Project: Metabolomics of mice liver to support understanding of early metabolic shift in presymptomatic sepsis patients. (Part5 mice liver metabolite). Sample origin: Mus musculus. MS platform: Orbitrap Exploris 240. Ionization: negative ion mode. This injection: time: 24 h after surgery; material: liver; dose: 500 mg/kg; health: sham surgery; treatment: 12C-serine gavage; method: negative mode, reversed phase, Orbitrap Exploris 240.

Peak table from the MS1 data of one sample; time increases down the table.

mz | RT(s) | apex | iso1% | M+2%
222.950 | 647 | 1.8e5 | - | -
231.870 | 647 | 1.8e5 | - | -
127.942 | 647 | 1.6e5 | - | -
498.785 | 647 | 1.6e5 | - | -
143.952 | 647 | 1.5e5 | - | -
597.791 | 647 | 1.4e5 | - | -
147.947 | 647 | 1.3e5 | - | -
175.962 | 647 | 1.2e5 | - | -
121.905 | 647 | 1.2e5 | - | -
406.862 | 647 | 1.1e5 | - | -
86.947 | 647 | 9.8e4 | - | -
601.763 | 647 | 9.4e4 | - | -
174.926 | 647 | 9.3e4 | - | -
678.795 | 647 | 9.3e4 | - | -
131.944 | 647 | 8.2e4 | - | -
390.872 | 647 | 7.2e4 | - | -
104.929 | 647 | 7.0e4 | - | -
496.790 | 647 | 5.6e4 | - | -
223.951 | 647 | 5.4e4 | - | -
171.947 | 647 | 5.4e4 | - | -
418.846 | 647 | 5.1e4 | - | -
308.864 | 647 | 5.1e4 | - | -
189.940 | 647 | 4.8e4 | - | -
89.941 | 647 | 4.7e4 | - | -
251.915 | 647 | 4.0e4 | - | -
225.905 | 647 | 3.8e4 | - | -
556.720 | 647 | 3.7e4 | - | -
186.934 | 647 | 3.7e4 | - | -
217.872 | 647 | 3.6e4 | - | -
231.924 | 647 | 3.4e4 | - | -
432.182 | 647 | 3.2e4 | - | -
654.721 | 647 | 3.0e4 | - | -
165.894 | 647 | 3.0e4 | - | -
223.901 | 648 | 1.3e5 | - | -
270.971 | 648 | 4.5e4 | - | -
344.864 | 648 | 3.6e4 | - | -
455.786 | 648 | 3.1e4 | - | -
330.899 | 648 | 3.1e4 | - | -
294.880 | 649 | 4.3e4 | - | -
594.837 | 649 | 3.1e4 | - | -
